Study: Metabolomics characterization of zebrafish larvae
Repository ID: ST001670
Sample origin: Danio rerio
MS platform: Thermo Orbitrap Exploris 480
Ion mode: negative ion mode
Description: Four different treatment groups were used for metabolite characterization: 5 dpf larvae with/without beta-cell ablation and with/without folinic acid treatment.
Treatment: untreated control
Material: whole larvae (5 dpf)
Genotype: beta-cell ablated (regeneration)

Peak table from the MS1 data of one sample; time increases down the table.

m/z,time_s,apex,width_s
241.073,169,2.3e5,4
257.139,169,2.2e5,6
259.099,169,2.0e5,3
593.369,169,1.9e5,7
591.354,169,1.8e5,4
168.041,169,1.6e5,4
248.060,169,1.2e5,7
201.113,169,1.2e5,10
276.128,169,1.1e5,3
255.124,169,1.1e5,9
329.270,169,1.1e5,14
550.278,169,1.0e5,3
271.155,169,1.0e5,7
897.549,169,9.5e4,15
313.636,169,7.7e4,4
226.145,169,7.2e4,4
379.252,169,7.2e4,17
445.244,169,7.0e4,6
227.073,169,6.4e4,5
217.108,169,6.9e5,5
238.076,169,6.8e5,4
264.091,169,6.6e5,4
343.149,169,3.7e5,4
378.069,169,2.8e5,3
280.119,169,2.5e5,4
236.093,169,2.1e5,3
413.182,169,2.0e5,5
204.104,169,2.0e5,6
297.057,169,1.9e5,3
257.102,169,1.7e5,5
378.169,169,1.6e5,3
233.030,169,1.5e5,5
116.934,169,1.5e5,21
286.204,169,1.3e5,3
263.150,169,1.3e5,5
221.073,169,1.1e5,3
225.077,169,1.1e5,6
189.529,169,1.1e5,3
291.145,169,1.0e5,7
350.128,169,9.9e4,3
201.077,169,8.9e4,13
359.114,169,8.8e4,3
237.088,169,8.7e4,5
318.129,169,8.6e4,3
471.071,169,8.0e4,3
419.265,169,7.0e4,5
175.098,169,6.7e4,10
193.035,170,6.3e5,5
255.078,170,4.7e5,3
123.902,170,4.4e5,9
286.003,170,3.2e5,3
114.936,170,2.7e5,8
444.123,170,2.6e5,3
297.088,170,1.9e5,3
578.134,170,1.7e5,3
191.020,170,1.5e5,3
447.260,170,1.5e5,6
312.629,170,1.4e5,4
128.018,170,1.2e5,3
231.160,170,1.1e5,9
390.138,170,8.3e4,3
203.129,170,7.2e4,7
415.140,170,7.1e4,4
127.040,170,7.0e4,6
139.004,170,6.3e4,5
79.030,171,4.4e5,14
271.039,171,3.4e5,4
837.544,171,3.1e5,29
342.141,171,3.0e5,5
228.084,171,2.8e5,4
322.123,171,2.7e5,3
589.338,171,2.6e5,4
296.096,171,1.9e5,4
125.900,171,1.8e5,12
252.091,171,1.6e5,5
405.213,171,9.4e4,4
441.155,171,8.2e4,3
146.908,171,8.2e4,16
147.947,171,7.4e4,12
530.288,171,7.0e5,4
97.030,171,6.3e5,4
113.024,171,4.5e5,5
282.081,171,4.4e5,4
529.786,171,3.7e5,4
157.051,171,3.4e5,7
760.513,171,3.3e5,13
358.670,171,3.1e5,4
192.067,171,3.0e5,5
230.013,171,2.0e5,3
75.009,171,2.0e5,10
529.285,171,1.9e5,3
187.098,171,1.7e5,11
245.103,171,1.5e5,5
300.629,171,1.2e5,3
189.113,171,1.2e5,3
259.119,171,1.1e5,9
377.218,171,9.3e4,7
169.051,171,9.0e4,5
491.228,171,8.1e4,3
330.138,171,7.8e4,5
219.057,171,7.3e4,3
810.524,171,7.2e4,25
276.074,172,5.7e5,3
266.015,172,4.6e5,29
206.082,172,4.6e5,4
301.636,172,3.2e5,5
202.108,172,2.9e5,3
239.092,172,2.8e5,4
375.143,172,2.7e5,3
319.176,172,2.6e5,4
257.049,172,2.5e5,21
103.004,172,2.3e5,7
167.108,172,1.7e5,4
220.065,172,1.7e5,4
595.385,172,1.7e5,5
403.197,172,1.6e5,5
162.023,172,1.6e5,7
329.081,172,1.3e5,3
274.112,172,8.7e4,9
137.024,172,8.6e4,9
604.279,172,7.1e4,3
493.245,173,5.3e5,4
489.180,173,5.0e5,4
308.117,173,4.7e5,4
514.285,173,4.5e5,4
599.320,173,4.3e5,3
261.134,173,3.4e5,7
163.025,173,2.9e5,4
595.289,173,2.3e5,3
345.166,173,1.9e5,3
290.644,173,1.8e5,4
206.046,173,1.8e5,3
344.157,173,1.7e5,5
333.174,173,1.6e5,3
177.040,173,1.6e5,4
307.031,173,1.5e5,3
327.233,173,1.5e5,5
299.621,173,1.4e5,3
403.140,173,1.2e5,3
509.300,173,1.2e5,3
518.161,173,1.2e5,3
310.133,173,1.0e5,6
313.120,173,1.0e5,5
433.244,173,9.9e4,7
441.213,173,9.6e4,3
485.239,173,9.1e4,3
379.999,173,8.7e4,3
489.082,173,8.6e4,7
389.182,173,8.5e4,7
279.233,173,7.7e4,5
417.155,173,7.2e4,5
160.893,173,6.2e4,31
447.166,173,6.0e4,3
329.143,173,6.0e4,3
561.331,173,6.8e5,4
881.518,173,6.4e5,4
568.268,173,6.2e5,5
537.331,173,6.1e5,4
266.104,173,6.0e5,4
586.314,173,5.1e5,4
643.289,173,4.7e5,4
600.329,173,4.0e5,4
607.349,173,3.7e5,4
459.098,173,3.3e5,4
301.159,173,3.3e5,3
475.164,173,3.2e5,4
356.098,173,3.1e5,3
540.331,173,3.1e5,4
407.218,173,3.0e5,3
446.139,173,3.0e5,4
352.154,173,2.9e5,5
563.347,173,2.9e5,4
171.066,173,2.7e5,6
632.347,173,2.7e5,4
571.289,173,2.5e5,5
459.141,173,2.5e5,3
287.143,173,2.4e5,5
597.304,173,2.4e5,3
283.636,173,2.3e5,3
806.498,173,2.3e5,2
487.082,173,2.3e5,4
160.025,173,2.2e5,3
276.628,173,2.1e5,3
306.056,173,2.0e5,3
522.284,173,2.0e5,4
578.346,173,1.9e5,3
535.315,173,1.8e5,4
554.346,173,1.8e5,3
215.050,173,1.6e5,4
566.346,173,1.4e5,4
606.335,173,1.4e5,3
158.082,173,1.3e5,19
397.114,173,1.2e5,3
212.039,173,1.1e5,3
432.677,173,1.1e5,3
180.034,173,1.1e5,6
277.122,173,9.9e4,3
580.361,173,9.5e4,4
594.341,173,9.3e4,3
304.122,173,9.0e4,6
184.098,173,7.8e4,3
348.157,173,7.8e4,3
398.213,173,6.7e4,3
312.113,173,6.7e4,3
742.404,173,6.5e4,4
461.114,174,6.6e5,5
611.380,174,3.7e5,4
564.329,174,3.1e5,4
591.317,174,2.4e5,4
745.383,174,1.7e5,3
481.246,174,1.3e5,5
452.278,174,1.3e5,3
602.302,174,1.1e5,4
432.176,174,9.7e4,3
538.313,174,8.7e4,4
467.231,174,6.6e4,8
156.895,174,6.1e4,21
96.970,175,1.4e5,22
230.071,175,1.0e5,8
480.239,175,7.4e4,5
720.897,175,6.4e4,4
95.025,175,3.5e5,60
77.015,175,7.1e4,13
224.056,175,6.9e4,3
372.130,176,7.0e5,6
170.021,176,4.6e5,19
362.101,176,4.0e5,7
386.146,176,3.8e5,5
172.098,176,2.8e5,18
87.045,176,2.2e5,22
605.333,176,1.7e5,7
848.543,176,9.9e4,22
505.183,176,7.1e4,3
134.061,177,2.9e5,12
343.206,177,2.5e5,5
745.522,177,1.2e5,22
214.028,177,1.1e5,10
280.086,177,1.1e5,10
270.008,177,1.0e5,21
357.109,177,9.9e4,9
282.010,177,7.3e4,18
172.958,178,1.5e5,3
127.001,178,1.4e5,36
184.036,178,8.8e4,11
198.006,178,6.0e4,18
144.923,179,9.4e4,35
332.045,180,5.4e5,14
246.038,180,1.7e5,16
200.129,180,1.4e5,15
302.034,180,7.8e4,13
321.046,180,6.7e4,12
248.096,180,6.5e4,32
159.894,180,6.2e4,20
117.056,180,3.7e5,5
849.548,180,7.1e4,24
85.030,182,4.6e5,5
744.519,182,2.7e5,22
181.122,182,1.2e5,13
159.066,182,9.6e4,21
87.009,182,6.2e5,3
786.529,182,9.4e4,22
291.018,182,7.4e4,30
389.055,183,2.4e5,38
224.060,183,2.1e5,21
286.003,183,1.7e5,25
109.986,183,1.3e5,38
202.066,183,6.6e4,12
277.156,184,3.0e5,6
861.550,186,2.6e5,25
273.128,186,1.5e5,21
100.934,186,1.2e5,37
85.030,186,5.4e5,10
117.929,186,1.2e5,42
194.906,186,1.2e5,28
288.929,186,1.1e5,24
236.953,186,6.0e4,10
79.030,187,3.2e5,12
91.004,187,6.7e4,38
371.044,187,6.2e4,31
202.091,187,5.9e4,17
248.005,188,1.6e5,35
124.002,188,1.2e5,31
302.945,188,8.8e4,28
165.041,188,8.8e4,20
802.671,188,8.1e4,5
313.079,189,1.7e5,16
284.934,189,1.2e5,29
305.052,189,9.8e4,26
229.029,189,8.8e4,17
239.060,189,7.9e4,21
165.023,190,1.0e5,33
87.009,191,6.4e5,18
730.466,191,6.2e4,19
164.035,191,1.7e5,27
325.311,192,1.3e5,19
339.088,192,6.9e4,27
85.004,195,6.8e5,11
308.062,195,1.0e5,26
280.997,195,2.0e5,16
299.008,197,5.0e5,17
190.055,197,3.2e5,48
862.558,197,3.0e5,27
280.031,197,2.8e5,31
97.030,197,2.6e5,12
151.040,197,1.8e5,44
407.047,197,6.0e4,15
160.935,197,9.9e4,28
227.202,197,6.1e4,39
179.038,198,9.3e4,34
321.083,198,7.9e4,25
119.017,198,6.7e4,40
85.030,199,5.7e5,16
141.019,199,4.8e5,63
99.009,199,3.4e5,20
331.035,199,2.6e5,16
313.024,199,1.3e5,15
228.945,199,1.2e5,21
335.099,199,9.7e4,27
371.026,199,9.3e4,28
838.553,199,9.1e4,39
318.940,199,7.6e4,27
79.030,199,2.9e5,10
137.986,201,8.9e4,34
106.041,201,1.9e5,28
298.042,201,1.7e5,32
320.956,201,1.4e5,14
352.013,201,1.3e5,16
421.081,201,9.8e4,25
99.009,202,3.8e5,3
268.167,202,1.2e5,22
403.070,202,7.1e4,23
775.549,203,1.3e5,20
265.075,204,2.0e5,25
395.047,204,1.1e5,10
137.044,204,8.1e4,14
173.082,204,7.5e4,31
251.059,204,1.9e5,28
271.166,204,1.1e5,18
339.327,204,7.5e4,20
132.047,205,2.4e5,18
99.009,206,5.0e5,3
348.076,206,7.0e4,18
774.492,206,6.8e4,10
85.004,207,7.0e5,6
260.041,207,9.7e4,23
162.982,207,6.1e4,46
122.073,207,6.0e4,22
79.030,209,4.1e5,5
566.346,210,2.5e5,11
626.346,210,2.2e5,12
311.296,210,1.8e5,17
153.869,210,1.7e5,5
323.019,210,9.4e4,22
609.331,211,5.7e5,14
85.030,211,5.3e5,20
563.347,211,4.8e5,20
135.895,211,4.0e5,39
788.545,211,3.9e5,25
129.019,211,2.9e5,45
199.025,211,2.7e5,40
580.362,211,1.9e5,7
137.892,211,1.8e5,7
132.900,211,1.8e5,39
155.866,211,1.4e5,5
470.130,211,1.4e5,10
438.104,211,1.2e5,7
611.344,211,1.0e5,12
864.570,211,1.0e5,28
315.076,211,1.0e5,14
216.024,211,9.2e4,13
196.029,211,9.0e4,15
95.014,211,8.5e4,45
263.135,211,8.2e4,5
255.016,211,6.9e4,22
176.039,211,6.8e4,22
316.167,211,6.5e4,20
337.311,211,6.5e4,14
440.120,211,6.3e4,3
85.004,212,6.9e5,5
130.957,212,2.9e5,39
166.018,212,2.3e5,13
261.138,212,2.1e5,14
221.030,212,2.0e5,32
268.023,212,1.1e5,20
295.052,212,9.3e4,17
192.023,212,6.5e4,16
252.105,212,6.1e4,9
132.954,212,1.4e5,41
92.928,213,4.5e5,5
214.028,213,1.7e5,15
222.983,214,1.6e5,20
250.996,215,8.6e4,20
103.015,216,1.0e5,64
606.310,216,7.3e4,12
167.837,216,1.4e5,16
94.925,217,4.0e5,30
220.986,217,3.8e5,33
269.007,217,3.2e5,26
218.970,217,2.5e5,14
169.834,217,1.9e5,14
